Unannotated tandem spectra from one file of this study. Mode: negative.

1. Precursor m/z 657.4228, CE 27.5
# Mass;abundance
495.370;1000
150.069;590
179.108;363
211.134;149
496.374;144
209.119;133
163.077;93
480.346;93
164.084;84
494.362;71
149.061;56
61.988;47
657.426;47
178.100;28
59.014;26
151.072;26
227.130;25
137.061;23
73.030;20

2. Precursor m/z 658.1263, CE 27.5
# Mass;abundance
300.028;1000
595.131;846
271.025;457
255.030;219
301.032;128
596.135;120
243.030;87
125.025;47
151.004;46
61.988;44
272.030;43
254.022;24
178.999;23

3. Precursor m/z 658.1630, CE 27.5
# Mass;abundance
269.046;1000
61.988;568
577.157;356
259.061;145
287.057;107
623.163;94
151.004;85
270.049;84
125.025;79
578.161;62
152.012;57
595.167;48
178.999;45
314.042;41
107.014;32
315.051;31
165.019;30
225.056;30
83.014;26
300.028;26
271.025;24
117.035;23
299.020;23
87.009;21
59.014;20
65.003;20
143.035;20

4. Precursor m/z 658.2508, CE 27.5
# Mass;abundance
164.836;1000
99.045;602
162.839;583
137.061;298
407.186;167
179.841;156
181.839;115
511.196;112
100.049;96
449.199;91
493.187;75
329.138;72
408.192;71
143.865;68
138.065;61
512.205;58
189.092;53
451.180;48
160.842;47
191.108;47
175.113;46
405.209;46
467.206;43
312.136;42
356.127;38
59.014;35
450.200;33
163.840;31
485.823;31
640.171;31
232.968;30
361.221;30
214.101;29
245.118;29
97.030;28

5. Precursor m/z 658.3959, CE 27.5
# Mass;abundance
453.338;1000
454.342;170
84.009;155
204.052;96
658.400;90
451.323;60
61.988;43
615.386;42
78.959;41
80.965;36
127.935;29
154.953;29
146.952;28

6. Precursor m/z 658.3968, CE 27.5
# Mass;abundance
453.337;1000
454.342;142
78.959;46
61.988;44
279.236;41
488.264;39
84.009;38
159.130;38
75.046;37
337.967;36
243.947;35

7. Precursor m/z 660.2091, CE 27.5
# Mass;abundance
69.074;1000
61.988;263
121.031;168
282.732;156
486.988;153
560.161;143
230.806;142
51.970;138
233.023;127
69.976;123
267.190;123
69.972;121
80.042;114

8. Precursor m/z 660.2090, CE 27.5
# Mass;abundance
636.280;1000
255.898;968
254.730;881
97.859;786
218.149;786
326.328;762

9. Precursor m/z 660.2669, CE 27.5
# Mass;abundance
61.988;1000

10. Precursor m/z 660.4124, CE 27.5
# Mass;abundance
455.353;1000
456.357;154
84.009;76
455.289;55
61.988;38
660.405;37
78.959;32
468.206;28
119.035;26
406.781;25

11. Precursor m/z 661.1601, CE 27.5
# Mass;abundance
116.929;1000
99.926;123
117.929;47
59.014;22

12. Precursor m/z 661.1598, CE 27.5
# Mass;abundance
116.929;1000
99.926;107
117.929;52

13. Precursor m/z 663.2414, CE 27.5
# Mass;abundance
59.014;1000
103.015;768

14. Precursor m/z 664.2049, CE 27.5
# Mass;abundance
121.029;1000
70.976;879
502.322;567
61.988;552
467.069;550
628.711;542
339.658;500
307.332;451
190.178;444
55.999;438
388.212;427

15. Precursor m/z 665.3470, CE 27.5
# Mass;abundance
467.317;1000
468.320;175
423.327;99
665.348;68
355.264;60
197.022;54
449.307;27

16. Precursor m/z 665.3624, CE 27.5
# Mass;abundance
61.988;1000
607.994;543
227.157;518
419.734;477
69.931;451
72.955;448
80.941;447
102.965;423

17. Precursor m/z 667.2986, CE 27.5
# Mass;abundance
59.014;1000
565.266;356
566.269;58
667.297;49
463.234;40
89.025;24

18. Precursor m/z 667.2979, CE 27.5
# Mass;abundance
59.014;1000
607.279;42
537.270;41
69.000;27

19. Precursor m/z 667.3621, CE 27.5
# Mass;abundance
469.332;1000
667.361;241
470.336;157
197.022;103

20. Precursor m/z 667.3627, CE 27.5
# Mass;abundance
469.333;1000
470.337;154
667.362;124
197.022;86
425.344;46
61.988;25

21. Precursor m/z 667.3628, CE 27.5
# Mass;abundance
469.333;1000
667.363;932
197.022;201
470.336;181
467.317;70
300.344;47
76.936;41
124.982;39
124.958;37

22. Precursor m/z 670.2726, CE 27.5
# Mass;abundance
61.988;1000
112.986;190
68.996;165
150.069;52
509.349;38
165.019;26

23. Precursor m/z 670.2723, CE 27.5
# Mass;abundance
61.988;1000
209.118;49
508.336;43
225.113;32
150.069;31
507.330;30
59.014;25
207.102;21

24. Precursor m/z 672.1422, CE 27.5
# Mass;abundance
300.028;1000
609.146;823
271.025;441
255.030;237
125.025;200
301.034;128
610.150;125
243.030;98
61.988;91
137.025;52
272.028;51
289.071;43
407.077;43
151.004;40
161.025;37
57.034;32
151.040;30
123.045;26
164.012;26
109.029;25
165.020;25
178.999;25
227.035;25
385.129;25
108.022;24
503.130;22
121.030;20
177.019;20
256.034;20

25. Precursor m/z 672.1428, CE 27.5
# Mass;abundance
609.146;1000
300.028;805
271.025;371
301.035;261
255.031;170
610.153;144
125.025;125
151.004;114
243.030;90
61.988;85
178.999;78
191.055;51
59.014;47
509.296;39
109.030;37
201.057;35
137.024;34
215.035;34
482.951;34
272.030;33
93.035;31
81.887;27
198.111;27
159.077;26
443.696;26

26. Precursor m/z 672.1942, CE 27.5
# Mass;abundance
61.988;1000

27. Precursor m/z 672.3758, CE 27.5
# Mass;abundance
467.317;1000
468.321;188
423.325;77
469.334;50
355.265;35
164.837;31
61.988;28
84.009;20
113.025;20

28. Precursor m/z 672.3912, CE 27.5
# Mass;abundance
469.333;1000
425.344;435
585.391;205
78.959;123
532.908;123
569.132;123
257.001;114
145.099;109

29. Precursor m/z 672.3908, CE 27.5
# Mass;abundance
356.840;1000
137.908;961
139.954;952
466.155;919

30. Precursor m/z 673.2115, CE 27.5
# Mass;abundance
112.986;1000
68.996;781
209.118;447
227.129;62
253.092;25
69.063;23
163.113;21

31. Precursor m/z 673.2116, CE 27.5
# Mass;abundance
112.986;1000
68.996;923
96.960;141
89.025;25

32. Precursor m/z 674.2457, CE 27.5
# Mass;abundance
61.988;1000

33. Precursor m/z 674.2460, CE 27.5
# Mass;abundance
61.988;1000
162.839;23

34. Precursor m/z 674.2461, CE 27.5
# Mass;abundance
61.988;1000
99.045;24

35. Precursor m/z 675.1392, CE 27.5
# Mass;abundance
116.929;1000
99.926;106
117.929;60

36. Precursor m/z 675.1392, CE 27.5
# Mass;abundance
116.929;1000
99.926;100
117.929;57

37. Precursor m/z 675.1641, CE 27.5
# Mass;abundance
69.880;1000
61.988;723
121.029;437
78.959;273
360.836;249
271.902;248
215.213;242
162.840;210
60.922;172

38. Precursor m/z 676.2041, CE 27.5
# Mass;abundance
69.070;1000
61.988;348
69.074;315
468.324;171
475.721;167
121.030;159
535.267;145
470.333;133
59.014;128

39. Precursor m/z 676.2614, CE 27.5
# Mass;abundance
61.988;1000

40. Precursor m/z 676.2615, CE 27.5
# Mass;abundance
61.988;1000

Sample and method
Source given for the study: Schisandra chinensis
MS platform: Q Exactive
Dataset: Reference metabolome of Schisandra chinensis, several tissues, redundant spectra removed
